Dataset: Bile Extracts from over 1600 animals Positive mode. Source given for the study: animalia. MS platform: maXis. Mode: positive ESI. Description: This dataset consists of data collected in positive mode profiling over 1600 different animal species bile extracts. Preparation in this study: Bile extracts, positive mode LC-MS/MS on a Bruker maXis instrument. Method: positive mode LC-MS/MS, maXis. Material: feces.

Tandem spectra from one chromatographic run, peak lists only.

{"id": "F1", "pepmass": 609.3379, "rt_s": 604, "ms2": [[609.335, 1000], [607.405, 52], [607.314, 57], [606.430, 48], [393.260, 64], [283.242, 85], [270.981, 82], [255.233, 48], [240.101, 98], [239.151, 49], [226.948, 52], [200.950, 90], [194.119, 44], [135.000, 134]]}

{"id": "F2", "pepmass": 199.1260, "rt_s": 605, "ms2": [[183.115, 50], [182.120, 151], [181.115, 1000], [181.086, 75], [173.037, 94], [171.093, 56], [169.078, 234], [169.038, 75], [156.174, 36], [153.082, 64], [153.046, 89], [148.977, 109], [141.051, 35], [121.019, 38]]}

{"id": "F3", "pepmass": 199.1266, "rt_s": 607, "ms2": [[183.103, 80], [182.118, 304], [181.113, 1000], [171.076, 121], [170.081, 96], [169.079, 304], [169.050, 188], [154.052, 100], [153.081, 62], [153.047, 82], [150.972, 103], [148.974, 142], [142.041, 58], [123.035, 82]]}

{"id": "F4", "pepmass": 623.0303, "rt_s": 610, "ms2": [[623.033, 1000], [621.441, 228], [558.041, 153], [558.005, 202], [540.000, 534], [485.096, 126], [477.987, 295], [393.982, 176], [393.942, 129], [393.295, 141], [226.951, 480], [218.913, 134], [216.923, 450], [158.965, 230]]}

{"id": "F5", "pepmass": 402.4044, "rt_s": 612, "ms2": [[402.404, 1000], [400.389, 85], [400.310, 98], [365.177, 45], [358.330, 58], [356.195, 67], [317.138, 50], [311.292, 89], [187.156, 49], [185.114, 229], [163.075, 47]]}

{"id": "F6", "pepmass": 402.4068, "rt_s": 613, "ms2": [[402.406, 1000], [400.393, 64], [400.367, 47], [359.112, 53], [311.296, 53], [307.232, 40], [235.140, 41], [234.143, 42], [185.114, 280], [158.963, 60]]}

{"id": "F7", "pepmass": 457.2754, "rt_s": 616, "ms2": [[457.278, 1000], [324.051, 28], [313.149, 35], [313.123, 26], [226.959, 36], [204.059, 28], [160.102, 25], [135.001, 42]]}

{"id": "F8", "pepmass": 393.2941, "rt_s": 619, "ms2": [[393.294, 1000], [391.271, 40], [282.175, 40], [281.165, 110], [257.045, 50], [190.971, 45], [190.048, 42], [161.135, 56]]}

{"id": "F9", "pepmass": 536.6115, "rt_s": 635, "ms2": [[536.609, 1000], [334.110, 46], [282.274, 81], [263.058, 47], [262.996, 47], [260.937, 52], [226.955, 56], [213.013, 54], [158.960, 50], [135.009, 59]]}

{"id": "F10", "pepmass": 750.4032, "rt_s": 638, "ms2": [[713.383, 24], [712.378, 170], [711.378, 504], [710.382, 442], [709.377, 1000], [693.345, 31]]}

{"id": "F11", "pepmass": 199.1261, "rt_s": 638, "ms2": [[182.119, 151], [181.113, 1000], [173.038, 88], [171.082, 59], [170.087, 75], [169.079, 179], [169.044, 50], [169.026, 52], [154.162, 53], [153.041, 96], [149.992, 91], [148.979, 106], [131.973, 87], [97.076, 48]]}

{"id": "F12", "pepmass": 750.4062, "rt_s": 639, "ms2": [[713.384, 25], [712.384, 167], [711.379, 520], [710.383, 455], [709.380, 1000], [693.350, 32]]}

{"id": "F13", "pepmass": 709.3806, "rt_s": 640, "ms2": [[709.382, 1000], [707.103, 63], [694.317, 61], [507.316, 55], [486.371, 59], [441.304, 57], [411.165, 58], [339.082, 58], [335.181, 54], [175.035, 63], [158.967, 71]]}

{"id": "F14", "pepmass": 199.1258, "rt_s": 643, "ms2": [[182.118, 221], [181.116, 1000], [170.073, 59], [169.078, 252], [169.037, 89], [155.031, 54], [154.061, 47], [153.091, 44], [153.046, 46], [150.979, 59], [149.981, 42], [148.977, 159], [131.974, 93], [123.034, 84]]}

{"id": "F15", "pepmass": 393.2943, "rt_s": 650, "ms2": [[393.296, 1000], [391.224, 110], [365.171, 52], [282.177, 43], [281.169, 121], [281.130, 78], [247.091, 61], [215.028, 45], [213.001, 60], [198.991, 40], [191.064, 42], [188.029, 43], [132.991, 66]]}

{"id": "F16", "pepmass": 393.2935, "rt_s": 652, "ms2": [[393.291, 1000], [305.204, 48], [281.162, 139], [255.058, 38], [215.030, 62], [132.986, 68]]}

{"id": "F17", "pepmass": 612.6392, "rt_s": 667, "ms2": [[612.643, 1000], [610.361, 87], [609.333, 84], [393.286, 65], [341.987, 54], [283.270, 185], [270.972, 52], [204.096, 84], [158.965, 55], [134.997, 166]]}

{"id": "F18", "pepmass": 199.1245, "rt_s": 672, "ms2": [[183.105, 53], [182.116, 125], [181.113, 1000], [181.070, 68], [173.033, 63], [169.082, 216], [169.046, 107], [157.036, 43], [153.073, 63], [153.049, 140], [150.966, 49], [149.985, 122], [148.974, 205], [95.061, 83]]}

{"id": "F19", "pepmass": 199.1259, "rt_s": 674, "ms2": [[182.114, 102], [181.114, 1000], [173.033, 56], [170.092, 109], [169.076, 295], [154.072, 55], [154.046, 67], [153.080, 110], [153.049, 120], [149.982, 94], [148.974, 159], [148.938, 55], [141.068, 52], [123.037, 135]]}

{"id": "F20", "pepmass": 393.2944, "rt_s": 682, "ms2": [[393.297, 1000], [391.195, 49], [323.165, 46], [281.170, 198], [275.996, 38], [266.069, 33], [261.099, 34], [191.156, 38], [191.027, 57], [191.008, 51], [190.038, 35], [188.043, 44], [167.990, 38], [132.988, 36]]}

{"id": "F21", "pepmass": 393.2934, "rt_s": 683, "ms2": [[393.297, 1000], [391.185, 68], [325.278, 68], [281.170, 159], [255.003, 47], [191.013, 81], [190.043, 56], [189.046, 56], [188.068, 86], [188.025, 70], [171.009, 58], [121.968, 47], [107.082, 48]]}

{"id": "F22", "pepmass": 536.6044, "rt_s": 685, "ms2": [[536.611, 1000], [401.160, 54], [284.303, 66], [282.281, 66], [202.984, 54], [168.054, 51], [122.102, 55], [118.978, 62]]}

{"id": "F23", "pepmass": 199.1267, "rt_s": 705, "ms2": [[183.107, 42], [182.115, 81], [181.117, 1000], [171.079, 37], [170.082, 43], [169.079, 235], [169.048, 48], [155.031, 28], [153.051, 67], [150.978, 98], [149.991, 34], [148.979, 198], [131.973, 104], [125.055, 38]]}

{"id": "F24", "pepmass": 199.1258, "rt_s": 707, "ms2": [[183.109, 46], [182.119, 132], [181.115, 1000], [171.071, 65], [169.079, 265], [169.052, 106], [153.048, 61], [153.028, 55], [150.970, 96], [149.987, 100], [148.976, 205], [141.048, 55], [137.094, 64], [123.036, 67]]}

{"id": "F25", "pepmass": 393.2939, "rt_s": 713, "ms2": [[393.296, 1000], [391.223, 64], [325.112, 48], [281.173, 145], [281.135, 57], [148.960, 40], [143.105, 40], [135.120, 42], [135.079, 42]]}

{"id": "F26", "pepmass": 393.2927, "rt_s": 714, "ms2": [[393.296, 1000], [391.161, 31], [344.993, 31], [335.086, 35], [282.182, 44], [281.163, 118], [213.016, 36], [191.019, 50], [190.949, 34], [190.022, 39], [184.979, 31], [177.054, 36], [174.036, 39]]}

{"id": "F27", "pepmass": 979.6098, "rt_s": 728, "ms2": [[979.607, 1000], [648.840, 50], [437.875, 80], [431.856, 43], [422.789, 43], [377.032, 45], [366.990, 39], [354.881, 43], [335.177, 38], [311.949, 43], [294.943, 44], [226.951, 246], [216.923, 135], [158.965, 57]]}

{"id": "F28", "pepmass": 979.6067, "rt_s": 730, "ms2": [[979.607, 1000], [447.898, 52], [430.886, 61], [368.897, 50], [362.909, 69], [362.875, 53], [256.968, 65], [243.939, 85], [226.956, 402], [218.924, 82], [218.894, 54], [216.926, 179], [200.953, 62], [158.960, 133]]}

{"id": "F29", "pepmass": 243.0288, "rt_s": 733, "ms2": [[243.031, 61], [203.005, 58], [199.002, 77], [195.002, 201], [194.003, 40], [193.003, 621], [191.023, 50], [186.115, 61], [174.989, 81], [164.991, 92], [162.992, 406], [160.974, 85], [150.975, 351], [148.978, 1000]]}

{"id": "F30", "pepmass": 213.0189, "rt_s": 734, "ms2": [[213.022, 28], [174.987, 37], [172.988, 64], [164.990, 416], [163.995, 62], [162.992, 1000], [150.975, 114], [148.977, 317], [144.982, 32], [130.967, 25]]}

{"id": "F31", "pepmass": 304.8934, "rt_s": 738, "ms2": [[282.883, 82], [264.876, 73], [256.875, 163], [254.888, 225], [228.893, 103], [226.893, 1000], [226.848, 75], [224.898, 171], [217.895, 131], [215.897, 169], [214.891, 113], [208.884, 107], [180.881, 81], [172.861, 160]]}

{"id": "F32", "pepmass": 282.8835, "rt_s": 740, "ms2": [[252.891, 91], [226.893, 161], [225.899, 61], [224.899, 1000], [223.905, 150], [222.908, 171], [213.903, 251], [211.901, 81], [206.890, 129], [196.902, 54], [188.877, 97], [178.898, 54], [170.870, 129], [168.877, 49]]}

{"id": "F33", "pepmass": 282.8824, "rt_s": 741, "ms2": [[267.885, 84], [252.898, 132], [226.890, 142], [225.888, 60], [224.898, 1000], [223.906, 48], [222.904, 76], [215.903, 60], [213.905, 368], [206.887, 164], [196.902, 97], [195.896, 71], [188.872, 83], [170.870, 86]]}

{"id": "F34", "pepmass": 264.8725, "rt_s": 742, "ms2": [[226.892, 1000], [225.889, 80], [224.892, 88], [218.931, 174], [216.937, 112], [215.899, 308], [215.872, 84], [214.908, 122], [208.885, 157], [198.898, 104], [190.871, 71], [180.886, 120], [172.861, 117], [131.973, 122]]}

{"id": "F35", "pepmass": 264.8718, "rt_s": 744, "ms2": [[254.891, 88], [241.950, 99], [227.900, 97], [226.892, 1000], [225.893, 90], [218.933, 172], [216.936, 279], [215.903, 362], [208.877, 140], [198.897, 129], [172.860, 188], [143.856, 89], [141.957, 97], [131.977, 101]]}

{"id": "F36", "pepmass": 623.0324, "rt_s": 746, "ms2": [[623.033, 967], [558.020, 379], [541.013, 132], [540.005, 1000], [477.989, 368], [475.993, 210], [457.986, 81], [455.990, 250], [415.974, 117], [413.975, 163], [393.968, 220], [351.964, 101], [331.951, 142], [289.940, 73]]}

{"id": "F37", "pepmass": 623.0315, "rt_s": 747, "ms2": [[623.032, 926], [558.017, 324], [541.012, 117], [540.005, 1000], [477.989, 374], [475.994, 227], [457.978, 68], [455.987, 205], [415.971, 126], [413.979, 153], [393.971, 212], [351.962, 76], [331.954, 115], [289.938, 64]]}

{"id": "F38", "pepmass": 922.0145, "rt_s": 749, "ms2": [[922.015, 1000], [789.995, 36], [782.061, 24], [547.696, 25], [514.748, 25], [419.122, 24], [370.855, 24], [368.779, 26], [350.798, 23], [318.785, 33], [302.147, 40], [301.132, 79], [282.874, 52], [115.944, 23]]}

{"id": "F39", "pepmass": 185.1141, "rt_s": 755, "ms2": [[159.973, 94], [154.964, 260], [148.971, 368], [136.950, 253], [132.975, 109], [132.960, 106], [131.973, 1000], [130.967, 71], [125.957, 133], [118.968, 124], [116.973, 206], [114.956, 66], [113.963, 627], [97.968, 454]]}

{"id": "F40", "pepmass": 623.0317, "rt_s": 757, "ms2": [[623.032, 911], [558.017, 342], [541.009, 126], [540.006, 1000], [477.988, 402], [475.994, 243], [457.981, 67], [455.986, 269], [415.971, 145], [413.978, 169], [393.971, 269], [351.959, 109], [331.955, 148], [287.947, 71]]}

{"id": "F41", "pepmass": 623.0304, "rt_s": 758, "ms2": [[623.032, 796], [558.018, 309], [541.010, 113], [540.005, 1000], [477.991, 398], [475.993, 256], [457.983, 70], [455.988, 187], [415.972, 146], [413.977, 176], [393.969, 242], [351.959, 100], [331.953, 120], [289.944, 77]]}

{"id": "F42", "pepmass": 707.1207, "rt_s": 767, "ms2": [[645.014, 52], [644.030, 153], [643.989, 132], [623.025, 117], [622.027, 1000], [621.901, 87], [621.805, 64], [602.032, 87], [557.998, 83], [539.968, 61], [499.216, 70], [419.211, 55], [184.174, 50]]}

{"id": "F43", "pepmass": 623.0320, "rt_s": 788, "ms2": [[623.032, 895], [558.016, 330], [541.009, 117], [540.005, 1000], [477.989, 402], [475.994, 228], [457.984, 65], [455.987, 201], [415.973, 173], [413.975, 158], [393.969, 254], [351.960, 96], [331.952, 139], [289.943, 87]]}

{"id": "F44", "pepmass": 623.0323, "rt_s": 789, "ms2": [[623.032, 874], [558.017, 297], [541.007, 107], [540.006, 1000], [477.990, 405], [475.993, 241], [457.986, 63], [455.987, 208], [415.973, 145], [413.976, 153], [393.971, 221], [351.957, 93], [331.955, 115], [289.945, 71]]}

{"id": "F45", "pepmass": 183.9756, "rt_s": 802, "ms2": [[159.969, 121], [154.959, 143], [150.957, 105], [148.972, 330], [147.968, 82], [141.952, 113], [136.952, 345], [132.961, 102], [131.974, 1000], [130.966, 89], [116.972, 145], [113.964, 746], [97.969, 537], [96.937, 102]]}

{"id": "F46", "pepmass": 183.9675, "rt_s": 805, "ms2": [[154.962, 180], [152.974, 87], [148.977, 395], [141.954, 74], [136.954, 196], [132.953, 105], [131.974, 1000], [131.950, 99], [130.964, 165], [117.961, 83], [116.974, 243], [113.962, 477], [113.938, 76], [97.967, 258]]}

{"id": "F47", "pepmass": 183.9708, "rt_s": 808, "ms2": [[159.967, 129], [149.988, 135], [148.978, 185], [148.966, 157], [148.934, 64], [136.951, 147], [131.972, 1000], [116.972, 156], [113.962, 367], [112.953, 69], [100.930, 71], [99.947, 75], [97.969, 408], [97.937, 70]]}

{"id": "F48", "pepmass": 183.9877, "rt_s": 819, "ms2": [[176.978, 80], [159.972, 130], [150.961, 86], [149.972, 83], [148.972, 347], [140.138, 116], [136.953, 249], [132.962, 115], [131.975, 1000], [130.961, 84], [118.943, 99], [116.973, 109], [113.963, 523], [97.969, 423]]}

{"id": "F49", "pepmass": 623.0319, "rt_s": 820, "ms2": [[623.031, 883], [558.019, 358], [541.014, 118], [540.006, 1000], [477.988, 403], [475.992, 237], [457.982, 70], [455.987, 209], [415.972, 169], [413.977, 136], [393.971, 236], [351.961, 83], [331.952, 115], [289.942, 74]]}

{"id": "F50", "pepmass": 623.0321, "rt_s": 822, "ms2": [[623.032, 914], [558.016, 347], [541.008, 119], [540.007, 1000], [477.990, 379], [475.994, 245], [457.985, 71], [455.988, 215], [415.972, 146], [413.977, 158], [393.970, 239], [351.958, 82], [331.954, 129], [289.944, 79]]}

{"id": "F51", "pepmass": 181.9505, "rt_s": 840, "ms2": [[159.968, 172], [155.159, 87], [154.966, 88], [153.139, 98], [150.961, 93], [149.984, 86], [148.978, 375], [141.962, 123], [136.953, 118], [132.970, 65], [131.973, 1000], [125.964, 97], [113.962, 429], [97.968, 369]]}
